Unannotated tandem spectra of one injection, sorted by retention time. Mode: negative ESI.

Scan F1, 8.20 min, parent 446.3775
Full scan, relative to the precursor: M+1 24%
446.3775 1000 | 163.0760 246 | 428.3674 9 | 162.8386 6 | 177.0922 6 | 60.9285 5

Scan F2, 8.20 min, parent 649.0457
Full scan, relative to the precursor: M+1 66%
649.0460 1000 | 215.0536 251 | 435.0223 203 | 215.0286 37 | 60.9339 36 | 213.0143 31 | 367.0205 30 | 629.0417 29 | 60.9880 26 | 347.0119 24 | 580.0472 23 | 161.0204 18 | 220.8090 16

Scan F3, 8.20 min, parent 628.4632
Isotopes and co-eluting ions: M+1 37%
362.2378 1000 | 215.0381 208 | 628.4655 130 | 60.9321 32 | 79.9562 26

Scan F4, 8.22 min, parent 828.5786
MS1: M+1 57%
347.2595 1000 | 283.2651 506 | 365.2705 145 | 78.9580 100 | 140.0111 65 | 702.4828 61 | 301.7089 61 | 60.9319 60 | 60.9286 59 | 277.2176 58 | 196.0377 58 | 347.3075 48 | 152.9949 44 | 607.1664 32 | 765.6892 31 | 84.0170 26

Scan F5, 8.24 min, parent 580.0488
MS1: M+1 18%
580.0502 1000 | 367.0358 97 | 491.0470 27 | 560.0487 25 | 559.0345 13 | 175.1885 10 | 301.7033 10 | 219.8166 9 | 60.0921 9

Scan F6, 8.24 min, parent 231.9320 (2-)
175.9415 1000 | 99.9248 892 | 187.9414 651 | 115.9198 586 | 116.9277 507 | 186.9339 491 | 143.9515 479 | 142.9436 426 | 100.9326 415 | 129.9357 327 | 84.9377 270 | 144.9228 270 | 219.0993 141 | 147.9464 131 | 157.9307 129 | 113.9405 109 | 85.9455 76 | 218.9241 71

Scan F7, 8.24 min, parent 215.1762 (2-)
182.8595 1000 | 194.9875 718 | 125.8725 549 | 166.9924 338 | 128.9948 179 | 195.0066 146 | 153.1279 129 | 159.0422 125 | 157.8633 121 | 60.9303 117 | 116.9951 105 | 164.9952 93 | 59.0129 78 | 60.9272 74 | 197.1205 71 | 74.4759 67 | 63.6372 65 | 70.2455 64

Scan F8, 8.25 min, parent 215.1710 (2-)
182.8596 1000 | 194.9872 607 | 125.8723 504 | 166.9926 444 | 195.0063 190 | 219.0844 180 | 128.9948 168 | 153.1276 164 | 197.1178 137 | 219.1102 125 | 171.1019 124 | 159.0425 118 | 157.8624 117 | 60.5754 114 | 175.0009 88 | 167.0079 86 | 116.9950 80 | 95.7468 63

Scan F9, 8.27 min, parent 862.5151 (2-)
435.0172 1000 | 701.9142 902 | 213.0134 753 | 367.0158 625 | 356.4400 616 | 1283.3101 600 | 952.2035 587 | 164.8924 552 | 766.0115 543 | 129.1689 458 | 143.7579 454

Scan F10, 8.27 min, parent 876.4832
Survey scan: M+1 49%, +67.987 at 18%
215.0609 1000 | 215.0872 855 | 60.9242 372 | 301.2173 366 | 327.2346 285 | 803.2686 150 | 436.5130 138 | 60.9210 121 | 82.9676 114 | 213.1973 109

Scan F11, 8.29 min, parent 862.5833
60.9312 1000 | 702.8588 944 | 213.0140 591 | 435.0248 530 | 269.0884 512 | 313.9359 469

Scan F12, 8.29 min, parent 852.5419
277.2183 1000 | 307.2298 611 | 60.9263 313 | 301.2178 209 | 702.5011 168 | 78.9580 152 | 152.9964 151 | 213.0163 124 | 841.8611 121 | 642.9749 111 | 548.2095 101 | 282.2429 101 | 501.5522 99 | 207.9931 93 | 108.9038 84

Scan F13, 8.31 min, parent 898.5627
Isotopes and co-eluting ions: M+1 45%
301.2176 1000 | 329.2500 869 | 257.2293 247 | 701.6141 219 | 78.9583 217 | 625.5166 214 | 274.1210 186 | 69.0573 180

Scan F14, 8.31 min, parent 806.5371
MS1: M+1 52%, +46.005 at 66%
301.2184 1000 | 60.9292 420 | 78.9580 366 | 701.5848 318 | 462.3000 298 | 310.3545 275 | 327.2333 258 | 491.8780 205 | 603.0466 191 | 60.0607 191

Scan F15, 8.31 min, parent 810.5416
265.2178 1000 | 277.2187 653 | 302.2219 511 | 301.2167 473 | 263.2025 464 | 60.9304 440 | 196.0380 353 | 140.0110 341 | 279.2339 340 | 78.9581 323 | 284.2474 302 | 327.2321 290 | 365.2701 266 | 328.2378 245 | 275.2023 219 | 702.1166 190 | 283.2419 185 | 347.2628 169

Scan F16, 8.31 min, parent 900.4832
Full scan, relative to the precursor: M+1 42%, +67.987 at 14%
152.9957 1000 | 78.9581 574 | 590.2452 211 | 327.2340 197 | 169.2035 129 | 495.3034 127 | 463.2263 125 | 702.1260 117 | 616.7476 113 | 283.2454 112 | 503.2355 110 | 399.9632 109 | 97.0109 106 | 79.8774 89

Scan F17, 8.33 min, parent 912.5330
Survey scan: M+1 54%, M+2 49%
327.2346 1000 | 283.2455 345 | 224.0707 167 | 856.4411 164 | 380.1603 152 | 171.0072 152 | 348.7805 151 | 222.9054 150 | 214.2068 147 | 181.7783 139 | 78.9580 137 | 703.1265 133

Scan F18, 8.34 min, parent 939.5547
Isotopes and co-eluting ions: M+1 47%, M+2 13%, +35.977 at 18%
703.0288 1000 | 634.6459 363 | 749.3590 363 | 235.2913 363 | 202.9055 341 | 529.8187 329 | 97.9065 290

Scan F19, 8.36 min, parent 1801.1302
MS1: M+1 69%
327.2339 1000 | 283.2437 475 | 328.2363 302 | 862.5416 234 | 863.5459 148 | 168.0426 124 | 284.2452 96 | 229.1955 65 | 552.3138 56 | 224.0688 50 | 313.6581 44 | 511.3534 44 | 341.8889 44 | 427.1371 43 | 125.8974 41

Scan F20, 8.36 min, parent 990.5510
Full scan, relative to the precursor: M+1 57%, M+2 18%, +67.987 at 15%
112.9848 1000 | 703.1562 172 | 862.1987 86 | 382.0145 81 | 797.6947 76 | 282.3223 71

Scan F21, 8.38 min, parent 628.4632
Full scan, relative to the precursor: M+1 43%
362.2379 1000 | 215.2415 142 | 628.4636 141 | 79.9564 23

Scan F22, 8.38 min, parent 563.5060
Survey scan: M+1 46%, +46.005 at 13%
563.5051 1000 | 545.4941 65 | 507.4762 49 | 503.4894 44 | 491.4794 43 | 535.5038 39 | 72.0206 37 | 73.0285 30 | 519.5072 25 | 339.0310 21 | 101.9444 21 | 521.4988 21 | 342.3682 19 | 74.1087 17

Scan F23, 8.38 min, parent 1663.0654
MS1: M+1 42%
277.2177 1000 | 327.2341 497 | 283.2409 313 | 702.6835 265 | 278.2182 227 | 229.1954 157 | 1399.5825 144 | 301.2136 139 | 1145.5419 130 | 284.2424 128 | 941.1678 119 | 661.6400 113 | 1210.8273 108 | 170.0180 99

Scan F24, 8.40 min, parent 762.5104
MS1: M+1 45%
253.2177 1000 | 301.2173 715 | 277.2184 446 | 257.2286 192 | 78.9579 153 | 61.9873 110 | 168.0426 93 | 224.0689 88 | 279.2323 82 | 60.9325 75 | 253.1893 73 | 60.9290 68 | 702.0425 62 | 275.2002 47 | 206.9464 38 | 478.2940 38 | 64.9844 35

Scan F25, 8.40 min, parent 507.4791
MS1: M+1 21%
507.4792 1000 | 215.4811 40 | 215.4544 21 | 60.8128 10 | 466.9926 7

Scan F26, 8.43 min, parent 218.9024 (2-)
174.9895 1000 | 198.9995 702 | 178.9924 633 | 198.9817 422 | 170.9872 403 | 175.0376 275 | 190.9923 253 | 132.9898 198 | 158.8922 184 | 60.5792 163 | 160.8430 160 | 199.0179 151 | 154.9915 138 | 135.0239 125 | 179.0090 124 | 57.8555 105 | 55.2713 104 | 108.9897 101

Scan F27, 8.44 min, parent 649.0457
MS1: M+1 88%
649.0464 1000 | 435.0216 188 | 629.0406 48 | 60.9322 32 | 213.0153 29 | 367.0193 24 | 347.0150 23 | 60.9292 23 | 580.0464 22 | 299.0724 20 | 101.9338 20 | 387.0205 20 | 570.1982 19 | 492.0536 19 | 439.7930 17 | 392.7071 17

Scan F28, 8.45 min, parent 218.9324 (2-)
174.9893 1000 | 199.0002 724 | 178.9932 590 | 198.9807 528 | 170.9873 447 | 190.9930 436 | 175.0376 240 | 132.9899 228 | 199.0179 164 | 60.5798 154 | 179.0089 147 | 154.9919 143 | 160.8416 125 | 152.9954 120 | 191.0111 111 | 149.0007 110 | 94.5850 106 | 104.9023 101

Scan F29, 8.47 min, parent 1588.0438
277.2170 1000 | 327.2342 802 | 301.7040 347 | 283.2413 308 | 784.4930 219 | 702.5325 132 | 550.1802 114 | 232.1055 103 | 170.3622 100 | 215.6390 99 | 237.2775 97 | 116.9593 97 | 109.8164 93

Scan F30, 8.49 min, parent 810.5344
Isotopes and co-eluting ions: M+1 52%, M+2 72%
275.2026 1000 | 267.2336 818 | 365.2690 591 | 265.2173 343 | 301.2173 274 | 60.9297 247 | 277.2177 193 | 241.2177 155 | 256.8083 140 | 347.2661 130 | 701.9458 123 | 280.0123 118 | 624.5330 112 | 283.3330 111 | 57.0039 106

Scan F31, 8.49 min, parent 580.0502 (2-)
580.0500 1000 | 367.0353 107 | 59.0127 59 | 60.9379 28 | 521.4962 21 | 560.0428 17 | 559.0336 16 | 561.5232 14 | 491.0482 12 | 376.6729 11 | 568.6685 11 | 431.3209 11 | 259.2170 10 | 91.0165 9 | 117.8000 8 | 91.8067 8 | 85.2865 8

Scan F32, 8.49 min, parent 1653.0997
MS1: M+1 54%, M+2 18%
279.2315 1000 | 712.1643 821 | 301.2162 740 | 303.2319 611 | 277.2159 580 | 302.2195 413 | 253.2165 380 | 205.4724 353 | 282.6426 283 | 196.9394 230 | 147.3779 219

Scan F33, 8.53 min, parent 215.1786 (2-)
182.8596 1000 | 194.9875 686 | 125.8725 579 | 166.9922 436 | 128.9953 244 | 159.0424 209 | 157.8627 166 | 195.0068 150 | 60.9385 135 | 197.1187 114 | 153.1277 112 | 167.0080 104 | 116.9955 95 | 171.1024 82 | 60.9355 82 | 186.9980 71 | 126.8802 70 | 125.0963 68

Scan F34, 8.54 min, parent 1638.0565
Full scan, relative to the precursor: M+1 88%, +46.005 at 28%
327.2326 1000 | 283.2438 547 | 219.1028 446 | 834.5135 183 | 1326.2164 126 | 140.0114 123 | 277.2179 119 | 115.5383 118 | 487.1462 107 | 839.6483 105 | 185.7795 103 | 439.0863 98 | 261.5114 92 | 184.9301 89 | 565.8365 88 | 239.9851 87 | 319.5910 86

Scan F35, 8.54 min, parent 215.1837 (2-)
182.8590 1000 | 194.9874 761 | 125.8723 641 | 166.9925 464 | 128.9954 211 | 195.0068 208 | 219.1026 202 | 116.9947 165 | 219.0771 152 | 153.1279 152 | 157.8620 150 | 197.1183 122 | 159.0416 110 | 60.5779 82 | 171.1022 79 | 175.0013 78 | 186.9991 78 | 86.6865 75

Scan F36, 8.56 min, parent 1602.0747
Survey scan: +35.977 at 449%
253.2164 1000 | 277.2155 933 | 301.2167 889 | 301.7052 839 | 279.2323 776 | 702.2272 442 | 1544.7135 401 | 1048.9166 379 | 810.4074 359 | 239.2083 322

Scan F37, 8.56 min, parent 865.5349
61.9872 1000 | 60.9317 850 | 702.4005 577 | 214.0171 323 | 547.6109 279 | 225.0952 252 | 74.0317 249 | 69.9286 221

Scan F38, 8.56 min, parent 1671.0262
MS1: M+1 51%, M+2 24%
327.2329 1000 | 283.2445 533 | 328.2391 200 | 702.0532 167 | 267.6230 138 | 196.0398 129 | 229.1960 128 | 140.0107 127 | 149.8402 120 | 458.3463 118 | 1420.3737 115 | 235.9113 112 | 161.1696 109

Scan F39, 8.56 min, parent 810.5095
301.2180 1000 | 329.2492 465 | 241.2183 262 | 265.2188 234 | 78.9580 227 | 275.2033 219 | 267.2343 204 | 140.0111 196 | 257.2290 178 | 60.9285 156 | 277.2190 146 | 59.0130 121 | 365.2714 107 | 750.5132 95 | 702.0062 91 | 303.2370 82 | 196.0379 76 | 203.1820 73

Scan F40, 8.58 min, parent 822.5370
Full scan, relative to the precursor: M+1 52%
227.2019 1000 | 327.2327 484 | 315.2335 221 | 277.2194 177 | 283.2441 157 | 78.9583 156 | 253.2189 131 | 701.8754 125 | 60.9297 124 | 60.9328 83 | 168.0427 78 | 686.7946 76 | 59.0129 73 | 140.0114 71 | 598.1623 69 | 185.8829 67 | 491.8893 63

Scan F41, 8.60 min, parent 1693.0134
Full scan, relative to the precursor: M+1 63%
327.2332 1000 | 283.2439 485 | 328.2373 244 | 140.0114 192 | 196.0384 123 | 703.6523 114 | 834.5146 100 | 835.5181 93 | 524.2827 85 | 284.2447 79 | 229.1952 76 | 325.5121 60 | 1068.0719 59 | 152.7314 54 | 430.0735 51 | 139.0512 49 | 156.7371 46 | 283.2175 46

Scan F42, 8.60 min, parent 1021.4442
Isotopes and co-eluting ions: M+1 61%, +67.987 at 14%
573.1962 1000 | 78.9580 723 | 196.0383 671 | 308.9717 337 | 703.6034 287 | 543.1859 260 | 280.9768 255 | 179.8919 187 | 180.8999 151 | 163.8974 137 | 152.9951 130 | 638.5576 118 | 234.9358 116 | 305.3101 114 | 489.5425 109

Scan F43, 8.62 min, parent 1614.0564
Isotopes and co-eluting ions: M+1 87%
327.2332 1000 | 283.2431 492 | 219.0014 151 | 834.5151 129 | 524.2803 114 | 140.0112 103 | 229.1949 98 | 196.0375 77 | 328.2356 49 | 283.2106 46 | 678.7730 44 | 323.8585 44 | 112.4590 38 | 114.5260 31 | 122.0179 29

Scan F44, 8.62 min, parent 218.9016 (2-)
174.9900 1000 | 199.0004 739 | 178.9930 561 | 198.9822 480 | 170.9872 451 | 190.9922 293 | 175.0374 250 | 60.9324 237 | 132.9903 181 | 199.0185 168 | 158.8928 151 | 191.0099 133 | 73.5073 121 | 145.2764 108 | 57.4295 100 | 171.0054 99 | 61.6766 99 | 85.7136 99

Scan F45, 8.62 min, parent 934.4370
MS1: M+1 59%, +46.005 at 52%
78.9582 1000 | 702.9332 509 | 179.8915 346 | 196.8948 333 | 196.0369 295 | 152.9957 278 | 99.9249 245 | 180.8986 240 | 399.0234 224 | 111.9973 222 | 336.7561 219 | 71.0065 213 | 181.9072 201 | 175.9209 195 | 909.0811 190 | 482.2493 186

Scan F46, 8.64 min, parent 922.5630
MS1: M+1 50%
327.2341 1000 | 712.5109 775 | 283.2434 453 | 657.6281 254 | 698.3114 246 | 117.0803 230 | 168.0434 213 | 78.9577 207 | 126.8932 199

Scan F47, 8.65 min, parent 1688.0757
327.2335 1000 | 283.2432 396 | 524.2767 158 | 834.5126 118 | 702.2156 104 | 196.0371 101 | 140.0108 92 | 327.1920 75 | 229.1944 64 | 174.3407 56 | 216.9185 54

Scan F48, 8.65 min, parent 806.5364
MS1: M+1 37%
327.2330 1000 | 60.9301 705 | 283.2441 656 | 271.2295 490 | 580.3644 397 | 78.9580 395 | 291.8997 380 | 59.0129 375 | 225.2224 364

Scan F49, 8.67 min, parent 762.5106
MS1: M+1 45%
227.2016 1000 | 327.2333 383 | 283.2428 217 | 78.9580 120 | 168.0428 114 | 301.2194 99 | 253.2175 86 | 277.2177 84 | 224.0691 78 | 452.2776 62 | 59.0128 60 | 61.9873 57 | 60.9334 51 | 60.9300 50 | 702.2438 46 | 229.1961 32 | 124.1027 27 | 279.2309 26

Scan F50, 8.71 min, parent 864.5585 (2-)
329.2447 1000 | 435.0202 755 | 436.0221 724 | 327.2298 700 | 701.9768 576 | 651.0512 441 | 554.3229 425 | 127.3580 409 | 448.0150 376 | 328.2274 358 | 133.9832 347

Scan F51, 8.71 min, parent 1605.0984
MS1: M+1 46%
279.2333 1000 | 277.2177 681 | 280.2359 230 | 764.5302 146 | 765.5311 143 | 301.7038 104 | 278.2198 101 | 702.8263 65 | 504.3131 59 | 168.0433 49 | 535.9603 34 | 1348.4117 33 | 340.4725 31 | 468.7325 30 | 198.3570 29

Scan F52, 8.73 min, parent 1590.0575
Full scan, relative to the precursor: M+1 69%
303.2333 1000 | 327.2338 757 | 283.2437 422 | 277.2178 184 | 711.7335 170 | 500.2822 161 | 711.8756 156 | 301.6494 148 | 810.5067 125 | 241.2179 123 | 301.2144 107 | 1323.2854 99 | 1140.1218 87 | 360.6070 86 | 862.6429 85 | 401.4488 83 | 121.1610 81 | 172.1258 78

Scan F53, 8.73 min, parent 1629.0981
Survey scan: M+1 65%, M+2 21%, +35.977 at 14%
279.2336 1000 | 277.2173 675 | 253.2174 542 | 327.2307 406 | 280.2343 316 | 764.5311 227 | 283.2418 226 | 701.9174 215 | 278.2193 139 | 789.5294 131 | 765.5334 124 | 224.0683 118 | 381.6389 110 | 788.5385 103 | 396.3763 102 | 373.4450 100 | 254.2205 98

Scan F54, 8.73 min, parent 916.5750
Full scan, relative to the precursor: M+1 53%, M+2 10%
321.2438 1000 | 327.2328 590 | 283.2437 273 | 112.9846 189 | 702.0016 131 | 546.3210 129 | 78.9579 95 | 478.9953 93 | 909.9975 87 | 830.7979 81 | 367.8087 80 | 347.8174 79 | 104.0534 76 | 68.9568 75 | 67.0630 73

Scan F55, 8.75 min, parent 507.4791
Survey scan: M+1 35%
507.4790 1000 | 60.9313 17 | 478.5411 7 | 312.1476 6

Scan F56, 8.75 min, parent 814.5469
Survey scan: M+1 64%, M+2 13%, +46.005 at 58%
303.2329 1000 | 279.2333 893 | 305.2503 819 | 301.2173 812 | 277.2177 625 | 78.9580 282 | 168.0427 210 | 307.2275 200 | 257.2282 187 | 224.0703 151 | 60.9325 148 | 702.2248 138 | 303.1960 122 | 140.0102 112 | 283.2442 109 | 327.2297 104 | 259.2444 101 | 304.2318 90

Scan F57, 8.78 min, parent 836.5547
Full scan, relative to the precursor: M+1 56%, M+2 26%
267.2336 1000 | 301.2177 664 | 78.9581 319 | 327.2328 241 | 328.2383 235 | 257.2297 197 | 59.0128 171 | 776.5201 154 | 279.2332 141 | 283.2402 138 | 284.2484 134 | 303.2348 124 | 140.0113 122 | 291.2359 111 | 754.5652 107 | 224.0695 102 | 570.3353 101 | 83.9990 99

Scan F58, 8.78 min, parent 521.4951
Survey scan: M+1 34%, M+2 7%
521.4953 1000 | 301.7059 27 | 60.9314 24 | 477.5066 23 | 57.0334 19 | 481.0081 17 | 501.0140 15 | 340.9845 11 | 327.0522 10 | 199.0938 9

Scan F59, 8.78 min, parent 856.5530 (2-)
321.2437 1000 | 78.9581 600 | 327.2319 482 | 281.2495 398 | 283.2448 382 | 241.0124 323 | 152.9952 315 | 305.2492 285 | 277.2194 245 | 60.9296 174 | 702.0211 127 | 701.9127 125 | 546.3226 123 | 223.0014 116 | 60.9265 114 | 96.9681 108 | 133.5493 95 | 139.5848 94

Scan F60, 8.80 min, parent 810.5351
303.2339 1000 | 241.2178 964 | 301.2183 791 | 327.2343 542 | 283.2440 314 | 140.0103 264 | 60.9313 259 | 78.9584 217 | 59.0129 185 | 702.0111 181 | 520.6420 133 | 257.2288 129 | 693.7741 116 | 168.0434 112 | 60.0411 103 | 200.8918 101 | 310.2038 101

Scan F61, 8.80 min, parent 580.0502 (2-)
580.0504 1000 | 215.1706 107 | 367.0362 78 | 215.1445 34 | 59.0128 32 | 560.0392 20 | 60.8842 19 | 561.5268 15 | 491.0505 14 | 559.0362 12 | 72.5597 9 | 84.1944 9 | 86.4120 8 | 52.0355 8 | 95.8368 8 | 89.7519 8 | 66.6731 8

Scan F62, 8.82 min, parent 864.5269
60.9323 1000 | 701.3812 390 | 417.1259 324 | 147.1043 316

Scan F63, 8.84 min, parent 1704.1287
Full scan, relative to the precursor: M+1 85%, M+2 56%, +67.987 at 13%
279.2334 1000 | 814.5432 243 | 327.2332 242 | 277.2157 170 | 283.2419 122 | 329.2492 84 | 301.7072 74 | 701.8835 73 | 279.2015 55 | 504.3109 51 | 229.2988 46 | 615.9067 45 | 168.0436 41 | 122.6863 39 | 214.3722 37

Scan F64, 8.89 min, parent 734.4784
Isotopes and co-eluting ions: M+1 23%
227.2017 1000 | 327.2334 392 | 283.2426 224 | 712.1719 186 | 140.0108 155 | 78.9579 111 | 60.9400 87 | 59.0127 82 | 424.2457 69 | 229.1947 59 | 239.2004 58 | 335.1880 56 | 178.8763 51 | 196.0368 50 | 117.0888 49 | 60.9368 43

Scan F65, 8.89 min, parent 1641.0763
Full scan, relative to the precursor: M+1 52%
303.2336 1000 | 327.2351 382 | 304.2340 284 | 283.2420 155 | 712.5447 135 | 329.2486 115 | 810.5123 109 | 140.0119 106 | 196.0383 106 | 259.2414 101 | 163.1252 87 | 545.3418 82 | 368.4905 76 | 359.9018 69 | 162.9930 68

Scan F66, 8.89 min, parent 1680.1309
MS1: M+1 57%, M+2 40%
279.2336 1000 | 277.2173 408 | 712.6804 372 | 327.2314 349 | 305.2464 323 | 790.5450 292 | 303.2331 180 | 283.2428 169 | 814.5480 161 | 699.0521 108 | 372.3865 97 | 519.9513 88 | 322.3842 86 | 505.2038 85 | 316.6561 81 | 367.6400 79 | 419.5255 77

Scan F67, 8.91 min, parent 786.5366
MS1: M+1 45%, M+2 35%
241.2175 1000 | 277.2177 771 | 303.2344 239 | 305.2494 214 | 301.2186 192 | 711.3126 154 | 60.9379 98 | 78.9580 96 | 279.2362 75 | 711.4564 73 | 60.9411 68 | 140.0112 56 | 374.8140 49 | 257.2292 49 | 341.6931 48 | 265.8289 46 | 59.0127 45 | 196.1168 42

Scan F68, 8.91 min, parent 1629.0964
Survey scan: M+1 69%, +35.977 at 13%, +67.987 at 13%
279.2326 1000 | 275.2024 918 | 255.2334 885 | 327.2326 428 | 738.5154 277 | 301.7039 272 | 276.2030 220 | 702.2538 217 | 280.2336 212 | 815.5444 205 | 256.2351 203 | 814.5444 203 | 283.2410 183 | 739.5137 176 | 277.2151 162 | 329.2476 156 | 328.2365 154 | 224.0683 121

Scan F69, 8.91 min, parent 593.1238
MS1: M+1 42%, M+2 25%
89.0418 1000 | 593.1240 488 | 215.1129 280 | 340.9832 222 | 431.0331 117 | 415.0005 79 | 413.0238 72 | 215.1385 47 | 396.9939 42 | 60.9000 40 | 163.0611 39 | 60.8969 26 | 282.9963 26 | 73.0110 25 | 398.9720 24 | 59.0127 21

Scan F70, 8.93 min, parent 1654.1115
281.2502 1000 | 279.2336 987 | 327.2341 883 | 275.1999 690 | 814.5446 557 | 702.1609 388 | 764.5281 332 | 277.2153 308 | 989.5764 207 | 673.4775 202 | 232.7407 189 | 119.6171 185 | 367.0517 183

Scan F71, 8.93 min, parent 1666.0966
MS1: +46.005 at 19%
327.2332 1000 | 329.2492 738 | 283.2410 363 | 219.0118 220 | 140.0109 199 | 218.9867 178 | 836.5345 143 | 526.2962 108 | 196.0369 99 | 685.3179 88 | 219.4315 86 | 800.9264 86 | 129.5177 82

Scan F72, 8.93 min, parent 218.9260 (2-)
174.9895 1000 | 198.9992 742 | 178.9920 534 | 198.9815 342 | 170.9868 332 | 175.0370 309 | 190.9921 285 | 179.0095 150 | 154.9914 118 | 67.4128 106 | 60.5823 106 | 140.9946 103 | 99.3604 103 | 69.4275 92 | 51.8517 87 | 104.3235 86

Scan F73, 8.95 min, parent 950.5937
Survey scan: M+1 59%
327.2318 1000 | 283.2435 660 | 355.2642 640 | 701.8269 352 | 78.9579 264 | 168.0423 240 | 311.2766 220 | 152.9955 171 | 282.9283 164

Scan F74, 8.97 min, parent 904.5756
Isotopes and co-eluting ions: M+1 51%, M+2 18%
301.2179 1000 | 335.2602 893 | 257.2301 271 | 78.9581 229 | 301.7106 207 | 702.7126 172 | 327.2335 135 | 168.0431 127 | 817.6379 107 | 618.2089 102 | 224.0690 98 | 560.3486 97 | 276.8854 95 | 101.8697 89 | 181.0668 87

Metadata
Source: Danio rerio
Instrument: Thermo Q Exactive HF-X Orbitrap
Study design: Lipidomics of skeletal muscle from zebrafish lacking Tango2, a gene mutated in human episodic rhabdomyolysis, compared with wild-type siblings. The study asks how Tango2 deficiency alters glycerolipid composition at the basal state.
Preparation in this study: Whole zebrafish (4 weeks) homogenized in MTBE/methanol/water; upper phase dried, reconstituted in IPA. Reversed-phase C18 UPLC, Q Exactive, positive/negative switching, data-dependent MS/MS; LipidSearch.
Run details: material: muscle; method: reversed phase C18, positive/negative switching, lipidomics; time: 4 weeks; genotype: wild type
Data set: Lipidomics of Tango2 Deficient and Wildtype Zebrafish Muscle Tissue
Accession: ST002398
